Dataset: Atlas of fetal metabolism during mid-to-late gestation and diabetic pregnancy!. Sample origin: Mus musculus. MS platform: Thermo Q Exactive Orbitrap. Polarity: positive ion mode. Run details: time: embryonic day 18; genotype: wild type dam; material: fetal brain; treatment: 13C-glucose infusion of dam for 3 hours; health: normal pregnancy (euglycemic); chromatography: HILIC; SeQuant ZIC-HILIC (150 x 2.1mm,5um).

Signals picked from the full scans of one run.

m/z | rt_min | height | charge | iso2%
284.293 | 11.52 | 7.1e3 | - | -
357.247 | 11.58 | 1.4e5 | 1 | -
598.065 | 11.58 | 7.4e4 | 1 | -
100.112 | 11.58 | 5.3e4 | - | -
603.021 | 11.58 | 2.3e4 | - | -
405.008 | 11.58 | 1.5e4 | - | -
422.033 | 11.58 | 8.4e3 | - | -
232.164 | 11.58 | 8.0e3 | - | -
621.066 | 11.58 | 7.2e3 | - | -
144.101 | 11.63 | 3.8e4 | - | -
179.128 | 11.63 | 3.3e4 | - | -
499.077 | 11.63 | 1.8e4 | - | -
545.961 | 11.63 | 1.2e4 | - | -
212.032 | 11.63 | 1.1e4 | - | -
240.169 | 11.63 | 7.8e3 | - | -
190.131 | 11.63 | 7.5e3 | - | -
182.023 | 11.63 | 7.4e3 | - | -
116.107 | 11.63 | 6.4e3 | - | -
113.071 | 11.63 | 6.2e3 | - | -
523.995 | 11.69 | 1.3e5 | 1 | -
372.214 | 11.69 | 1.2e5 | 1 | -
563.974 | 11.69 | 3.6e4 | 1 | -
205.091 | 11.69 | 2.4e4 | - | -
562.991 | 11.69 | 2.4e4 | - | -
164.127 | 11.69 | 2.2e4 | - | -
586.991 | 11.69 | 1.8e4 | - | -
581.001 | 11.69 | 1.4e4 | - | -
585.957 | 11.69 | 1.3e4 | - | -
281.086 | 11.69 | 1.1e4 | - | -
239.931 | 11.69 | 1.0e4 | - | -
205.117 | 11.69 | 9.3e3 | - | -
240.924 | 11.69 | 8.5e3 | - | -
221.016 | 11.69 | 8.2e3 | - | -
643.941 | 11.69 | 8.1e3 | - | -
96.957 | 11.69 | 7.4e3 | - | -
211.848 | 11.69 | 7.3e3 | - | -
242.906 | 11.69 | 7.1e3 | - | -
218.149 | 11.69 | 7.1e3 | - | -
170.128 | 11.69 | 6.3e3 | - | -
353.205 | 11.69 | 5.9e3 | - | -
183.110 | 11.75 | 5.7e4 | - | -
161.106 | 11.75 | 2.9e4 | - | -
162.125 | 11.75 | 2.4e4 | - | -
545.977 | 11.75 | 2.1e4 | - | -
161.135 | 11.75 | 2.1e4 | - | -
243.156 | 11.75 | 1.5e4 | - | -
161.134 | 11.75 | 1.4e4 | - | -
161.182 | 11.75 | 1.4e4 | - | -
405.197 | 11.75 | 1.1e4 | - | -
223.089 | 11.75 | 1.0e4 | - | -
193.001 | 11.75 | 7.5e3 | - | -
171.088 | 11.75 | 6.5e3 | - | -
212.124 | 11.81 | 4.5e4 | - | -
188.138 | 11.81 | 3.6e4 | - | -
203.955 | 11.81 | 1.3e4 | - | -
165.070 | 11.81 | 8.5e3 | - | -
151.086 | 11.81 | 8.1e3 | - | -
244.032 | 11.81 | 7.6e3 | - | -
201.123 | 11.81 | 7.0e3 | - | -
178.985 | 11.81 | 6.4e3 | - | -
186.184 | 11.81 | 5.8e3 | - | -
197.153 | 11.81 | 4.8e3 | - | -
354.034 | 11.87 | 1.2e4 | - | -
198.000 | 11.87 | 9.3e3 | - | -
254.160 | 11.87 | 8.0e3 | - | -
217.949 | 11.92 | 1.9e4 | - | -
319.159 | 11.92 | 1.1e4 | - | -
180.903 | 11.92 | 1.0e4 | - | -
184.888 | 11.92 | 6.5e3 | - | -
184.919 | 11.92 | 6.1e3 | - | -
205.003 | 11.92 | 5.9e3 | - | -
354.022 | 11.92 | 5.2e3 | - | -
261.120 | 11.98 | 3.9e4 | - | -
256.058 | 11.98 | 2.3e4 | - | -
220.924 | 11.98 | 2.0e4 | - | -
160.107 | 11.98 | 1.5e4 | - | -
242.998 | 11.98 | 1.4e4 | - | -
203.052 | 11.98 | 1.4e4 | - | -
487.211 | 11.98 | 1.3e4 | - | -
162.906 | 11.98 | 1.1e4 | - | -
277.093 | 11.98 | 9.3e3 | - | -
202.068 | 11.98 | 8.8e3 | - | -
212.015 | 11.98 | 8.1e3 | - | -
273.958 | 11.98 | 7.7e3 | - | -
186.911 | 11.98 | 7.1e3 | - | -
142.947 | 12.04 | 8.8e4 | - | -
325.159 | 12.04 | 8.2e4 | 1 | -
128.953 | 12.04 | 5.4e4 | - | -
164.929 | 12.04 | 4.2e4 | - | -
137.983 | 12.04 | 2.6e4 | - | -
347.140 | 12.04 | 2.2e4 | - | -
275.089 | 12.04 | 1.9e4 | - | -
201.972 | 12.04 | 1.7e4 | - | -
162.928 | 12.04 | 1.6e4 | - | -
274.055 | 12.04 | 1.6e4 | - | -
222.920 | 12.04 | 1.2e4 | - | -
291.067 | 12.04 | 1.2e4 | - | -
290.033 | 12.04 | 8.9e3 | - | -
219.982 | 12.04 | 8.6e3 | - | -
136.949 | 12.04 | 7.0e3 | - | -
198.006 | 12.04 | 6.2e3 | - | -
331.000 | 12.04 | 5.9e3 | - | -
351.935 | 12.04 | 5.7e3 | - | -
193.094 | 12.10 | 5.9e4 | - | -
122.006 | 12.10 | 3.4e4 | - | -
209.068 | 12.10 | 3.3e4 | - | -
186.943 | 12.10 | 2.6e4 | - | -
120.972 | 12.10 | 2.5e4 | - | -
144.927 | 12.10 | 2.4e4 | - | -
168.945 | 12.10 | 2.0e4 | - | -
223.953 | 12.10 | 1.9e4 | - | -
203.149 | 12.10 | 1.8e4 | - | -
163.032 | 12.10 | 1.7e4 | - | -
202.921 | 12.10 | 1.6e4 | - | -
297.959 | 12.10 | 8.9e3 | - | -
197.008 | 12.10 | 8.7e3 | - | -
166.974 | 12.10 | 7.5e3 | - | -
274.992 | 12.10 | 6.9e3 | - | -
213.122 | 12.10 | 5.6e3 | - | -
197.016 | 12.16 | 1.4e4 | - | -
157.028 | 12.16 | 9.3e3 | - | -
161.091 | 12.16 | 5.6e3 | - | -
253.179 | 12.21 | 8.2e3 | - | -
250.050 | 12.27 | 1.1e5 | - | -
209.074 | 12.27 | 6.9e4 | - | -
131.089 | 12.27 | 6.9e4 | - | -
84.081 | 12.27 | 6.2e4 | - | -
212.074 | 12.27 | 5.8e4 | - | -
235.079 | 12.27 | 4.0e4 | - | -
289.052 | 12.27 | 3.9e4 | - | -
249.066 | 12.27 | 3.0e4 | - | -
236.072 | 12.27 | 2.7e4 | - | -
266.077 | 12.27 | 2.4e4 | - | -
363.044 | 12.27 | 2.4e4 | - | -
267.058 | 12.27 | 1.9e4 | - | -
252.047 | 12.27 | 1.1e4 | - | -
216.065 | 12.27 | 1.0e4 | - | -
200.127 | 12.27 | 7.5e3 | - | -
147.064 | 12.33 | 1.8e5 | 1 | -
315.198 | 12.33 | 1.7e5 | - | -
185.068 | 12.33 | 1.0e5 | - | -
147.100 | 12.33 | 9.8e4 | - | -
337.180 | 12.33 | 9.8e4 | - | -
315.186 | 12.33 | 9.0e4 | - | -
359.162 | 12.33 | 7.3e4 | - | -
147.124 | 12.33 | 6.7e4 | - | -
251.134 | 12.33 | 6.2e4 | - | -
210.108 | 12.33 | 5.7e4 | - | -
337.168 | 12.33 | 4.9e4 | - | -
267.111 | 12.33 | 4.5e4 | - | -
212.117 | 12.33 | 4.0e4 | - | -
226.085 | 12.33 | 3.8e4 | - | -
267.070 | 12.33 | 3.8e4 | - | -
413.162 | 12.33 | 3.8e4 | - | -
331.163 | 12.33 | 3.7e4 | - | -
423.180 | 12.33 | 3.6e4 | - | -
212.111 | 12.33 | 3.4e4 | - | -
220.181 | 12.33 | 1.1e4 | - | -
147.133 | 12.38 | 1.7e5 | 1 | -
147.104 | 12.38 | 1.2e5 | - | -
212.104 | 12.38 | 1.0e5 | - | -
340.188 | 12.38 | 5.4e4 | - | -
317.217 | 12.38 | 4.6e4 | - | -
212.120 | 12.38 | 3.1e4 | - | -
709.788 | 12.38 | 3.0e4 | - | -
212.114 | 12.38 | 2.9e4 | - | -
130.070 | 12.38 | 2.7e4 | - | -
306.080 | 12.38 | 2.2e4 | - | -
207.091 | 12.38 | 2.0e4 | - | -
225.089 | 12.38 | 1.4e4 | - | -
211.847 | 12.38 | 1.3e4 | - | -
370.232 | 12.38 | 1.1e4 | - | -
211.168 | 12.38 | 1.1e4 | - | -
277.198 | 12.38 | 1.1e4 | - | -
288.130 | 12.38 | 1.1e4 | - | -
150.026 | 12.38 | 9.5e3 | - | -
596.183 | 12.38 | 8.7e3 | - | -
84.081 | 12.44 | 1.7e5 | - | -
129.102 | 12.44 | 1.4e5 | - | -
212.108 | 12.44 | 4.7e4 | - | -
204.133 | 12.44 | 3.7e4 | - | -
710.217 | 12.44 | 3.1e4 | - | -
636.253 | 12.44 | 3.0e4 | - | -
199.131 | 12.44 | 1.8e4 | - | -
262.049 | 12.44 | 1.7e4 | - | -
358.272 | 12.44 | 1.5e4 | - | -
208.190 | 12.44 | 1.3e4 | - | -
142.122 | 12.44 | 1.2e4 | - | -
99.055 | 12.44 | 1.2e4 | - | -
139.111 | 12.44 | 1.1e4 | - | -
250.179 | 12.44 | 1.0e4 | - | -
147.159 | 12.49 | 1.6e5 | - | -
212.127 | 12.49 | 1.3e5 | 1 | -
147.066 | 12.49 | 1.2e5 | 1 | -
147.089 | 12.49 | 1.1e5 | - | -
147.097 | 12.49 | 9.3e4 | - | -
147.136 | 12.49 | 9.2e4 | - | -
213.093 | 12.49 | 8.6e4 | - | -
687.107 | 12.49 | 6.2e4 | - | -
383.215 | 12.49 | 4.9e4 | - | -
212.080 | 12.49 | 4.9e4 | - | -
260.170 | 12.49 | 4.1e4 | - | -
957.330 | 12.49 | 3.5e4 | 1 | -
193.133 | 12.49 | 3.1e4 | - | -
212.138 | 12.49 | 2.9e4 | - | -
212.068 | 12.49 | 2.9e4 | - | -
130.101 | 12.49 | 2.5e4 | - | -
621.441 | 12.49 | 2.5e4 | - | -
74.023 | 12.49 | 2.2e4 | - | -
321.998 | 12.49 | 2.2e4 | - | -
112.075 | 12.49 | 2.1e4 | - | -
176.033 | 12.49 | 2.0e4 | - | -
162.112 | 12.49 | 1.5e4 | - | -
73.352 | 12.49 | 1.4e4 | - | -
505.219 | 12.49 | 1.3e4 | - | -
276.070 | 12.54 | 1.8e5 | 1 | -
194.044 | 12.54 | 1.2e5 | 1 | -
286.054 | 12.54 | 1.2e5 | 1 | -
212.054 | 12.54 | 1.1e5 | - | -
258.059 | 12.54 | 9.6e4 | - | -
212.064 | 12.54 | 8.8e4 | - | -
679.266 | 12.54 | 6.9e4 | 1 | -
147.086 | 12.54 | 5.6e4 | - | -
681.097 | 12.54 | 5.5e4 | - | -
129.017 | 12.54 | 3.1e4 | - | -
240.049 | 12.54 | 3.0e4 | - | -
80.518 | 12.54 | 3.0e4 | - | -
813.208 | 12.54 | 2.5e4 | - | -
833.207 | 12.54 | 2.3e4 | - | -
827.195 | 12.54 | 2.0e4 | - | -
212.050 | 12.54 | 1.9e4 | - | -
166.049 | 12.54 | 1.8e4 | - | -
131.083 | 12.54 | 1.5e4 | - | -
439.208 | 12.54 | 1.4e4 | - | -
101.107 | 12.54 | 1.3e4 | - | -
154.086 | 12.54 | 1.2e4 | - | -
262.142 | 12.54 | 1.1e4 | - | -
217.081 | 12.54 | 1.0e4 | - | -
117.044 | 12.54 | 1.0e4 | - | -
187.095 | 12.54 | 8.7e3 | - | -
425.138 | 12.59 | 1.9e5 | 1 | -
492.180 | 12.59 | 6.0e4 | - | -
986.191 | 12.59 | 6.0e4 | 1 | -
811.222 | 12.59 | 5.7e4 | 1 | -
353.117 | 12.59 | 5.6e4 | - | -
533.162 | 12.59 | 5.2e4 | 1 | -
276.194 | 12.59 | 5.2e4 | - | -
73.902 | 12.59 | 3.6e4 | - | -
247.177 | 12.59 | 3.1e4 | - | -
367.133 | 12.59 | 3.0e4 | - | -
401.048 | 12.59 | 2.8e4 | - | -
643.143 | 12.59 | 2.6e4 | - | -
251.159 | 12.59 | 2.3e4 | - | -
546.157 | 12.59 | 2.0e4 | - | -
876.209 | 12.59 | 1.6e4 | - | -
271.225 | 12.59 | 1.3e4 | - | -
104.059 | 12.59 | 1.1e4 | - | -
174.123 | 12.65 | 8.8e4 | - | -
177.101 | 12.65 | 6.5e4 | - | -
385.071 | 12.65 | 6.3e4 | 1 | -
160.075 | 12.65 | 6.1e4 | - | -
123.594 | 12.65 | 4.3e4 | - | -
621.315 | 12.65 | 3.4e4 | - | -
490.148 | 12.65 | 3.3e4 | - | -
492.137 | 12.65 | 3.3e4 | - | -
506.126 | 12.65 | 3.2e4 | - | -
385.242 | 12.65 | 3.0e4 | - | -
571.117 | 12.65 | 2.8e4 | - | -
382.198 | 12.65 | 2.6e4 | - | -
567.248 | 12.65 | 1.8e4 | - | -
212.341 | 12.65 | 1.5e4 | - | -
114.055 | 12.65 | 1.2e4 | - | -
150.075 | 12.65 | 1.1e4 | - | -
394.187 | 12.65 | 1.1e4 | - | -
264.158 | 12.65 | 1.1e4 | - | -
242.157 | 12.65 | 1.0e4 | - | -
212.123 | 12.70 | 6.0e4 | - | -
229.153 | 12.70 | 4.6e4 | - | -
407.052 | 12.70 | 2.3e4 | - | -
246.138 | 12.70 | 2.3e4 | - | -
147.139 | 12.70 | 1.8e4 | - | -
342.200 | 12.70 | 1.4e4 | - | -
216.631 | 12.70 | 1.3e4 | - | -
117.066 | 12.70 | 1.0e4 | - | -
118.072 | 12.70 | 9.2e3 | - | -
212.059 | 12.76 | 1.3e5 | - | -
512.145 | 12.76 | 5.9e4 | 1 | -
363.045 | 12.76 | 1.5e4 | - | -
382.012 | 12.76 | 1.5e4 | - | -
139.050 | 12.76 | 1.2e4 | - | -
191.076 | 12.81 | 1.3e5 | - | -
366.039 | 12.81 | 9.7e4 | - | -
388.020 | 12.81 | 2.6e4 | - | -
621.565 | 12.81 | 1.5e4 | - | -
266.077 | 12.81 | 1.5e4 | - | -
464.016 | 12.81 | 1.4e4 | - | -
300.193 | 12.81 | 1.4e4 | - | -
267.058 | 12.81 | 1.3e4 | - | -
285.068 | 12.81 | 1.2e4 | - | -
330.071 | 12.81 | 1.2e4 | - | -
337.168 | 12.81 | 1.2e4 | - | -
207.050 | 12.81 | 1.1e4 | - | -
359.162 | 12.81 | 9.9e3 | - | -
160.107 | 12.81 | 9.8e3 | - | -
209.074 | 12.87 | 4.2e4 | - | -
212.117 | 12.87 | 3.7e4 | - | -
212.011 | 12.87 | 3.6e4 | - | -
249.066 | 12.87 | 2.1e4 | - | -
290.267 | 12.87 | 1.8e4 | - | -
225.051 | 12.87 | 1.4e4 | - | -
710.361 | 12.87 | 1.2e4 | - | -
429.034 | 12.87 | 9.8e3 | - | -
89.071 | 12.87 | 9.6e3 | - | -
311.034 | 12.87 | 8.8e3 | - | -
175.056 | 12.92 | 1.4e5 | - | -
175.135 | 12.92 | 8.8e4 | - | -
175.105 | 12.92 | 4.5e4 | - | -
175.099 | 12.92 | 3.9e4 | - | -
231.068 | 12.92 | 2.9e4 | - | -
165.067 | 12.92 | 2.4e4 | - | -
188.175 | 12.92 | 2.2e4 | - | -
289.052 | 12.92 | 1.7e4 | - | -
365.186 | 12.92 | 1.7e4 | - | -
368.194 | 12.92 | 1.3e4 | - | -
113.090 | 12.92 | 8.1e3 | - | -
158.092 | 12.98 | 1.7e5 | 1 | -
123.040 | 12.98 | 1.2e5 | - | -
178.128 | 12.98 | 6.4e4 | 1 | -
70.065 | 12.98 | 5.5e4 | - | -
408.186 | 12.98 | 2.1e4 | - | -
317.058 | 12.98 | 2.0e4 | - | -
125.037 | 12.98 | 1.8e4 | - | -
284.195 | 12.98 | 1.5e4 | - | -
343.204 | 12.98 | 1.5e4 | - | -
157.108 | 12.98 | 1.4e4 | - | -
218.138 | 12.98 | 1.0e4 | - | -
172.169 | 12.98 | 9.2e3 | - | -
215.015 | 12.98 | 8.7e3 | - | -
219.082 | 13.03 | 1.4e5 | 1 | -
349.228 | 13.03 | 8.5e4 | 1 | -
175.108 | 13.03 | 7.7e4 | - | -
238.113 | 13.03 | 7.2e4 | 1 | 15
175.139 | 13.03 | 6.9e4 | - | -
175.182 | 13.03 | 6.5e4 | - | -
219.107 | 13.03 | 6.2e4 | - | -
237.080 | 13.03 | 5.2e4 | - | -
371.210 | 13.03 | 4.5e4 | - | -
175.131 | 13.03 | 3.7e4 | - | -
254.091 | 13.03 | 3.4e4 | - | -
213.074 | 13.03 | 3.0e4 | - | -
175.302 | 13.03 | 2.9e4 | - | -
130.097 | 13.03 | 2.8e4 | - | -
179.090 | 13.03 | 2.3e4 | - | -
253.095 | 13.03 | 1.8e4 | - | -
235.055 | 13.03 | 1.6e4 | - | -
391.050 | 13.03 | 1.6e4 | - | -
235.097 | 13.03 | 1.5e4 | - | -
393.192 | 13.03 | 1.5e4 | - | -
313.074 | 13.03 | 1.0e4 | - | -
99.055 | 13.03 | 9.7e3 | - | -
87.078 | 13.03 | 8.8e3 | - | -
139.075 | 13.03 | 8.1e3 | - | -
295.117 | 13.03 | 7.7e3 | - | -
161.095 | 13.03 | 6.1e3 | - | -
175.179 | 13.09 | 1.0e5 | - | -
146.164 | 13.09 | 9.1e4 | - | -
175.059 | 13.09 | 6.2e4 | - | -
257.151 | 13.09 | 3.6e4 | - | -
295.076 | 13.09 | 3.5e4 | - | -
277.071 | 13.09 | 2.1e4 | - | -
259.074 | 13.09 | 2.1e4 | - | -
428.034 | 13.09 | 1.3e4 | - | -
200.164 | 13.09 | 1.3e4 | - | -
178.985 | 13.09 | 1.0e4 | - | -
319.028 | 13.09 | 8.8e3 | - | -
162.112 | 13.09 | 8.7e3 | - | -
225.122 | 13.09 | 7.9e3 | - | -
134.080 | 13.09 | 7.3e3 | - | -
250.179 | 13.09 | 7.0e3 | - | -
241.063 | 13.09 | 6.4e3 | - | -
353.205 | 13.09 | 5.9e3 | - | -
255.096 | 13.14 | 8.5e4 | 1 | -
124.041 | 13.14 | 1.6e4 | - | -
165.070 | 13.14 | 1.3e4 | - | -
354.034 | 13.14 | 1.2e4 | - | -
198.096 | 13.14 | 9.9e3 | - | -
128.107 | 13.14 | 9.2e3 | - | -
151.086 | 13.14 | 8.3e3 | - | -
200.127 | 13.14 | 7.9e3 | - | -
338.340 | 13.14 | 7.0e3 | - | -
356.004 | 13.14 | 6.8e3 | - | -
175.147 | 13.20 | 7.1e4 | - | -
175.150 | 13.20 | 3.8e4 | - | -
195.064 | 13.20 | 9.3e3 | - | -
226.179 | 13.20 | 8.4e3 | - | -
166.064 | 13.25 | 2.9e4 | - | -
82.014 | 13.25 | 1.0e4 | - | -
158.921 | 13.25 | 8.8e3 | - | -
211.847 | 13.25 | 7.3e3 | - | -
142.947 | 13.30 | 6.3e4 | - | -
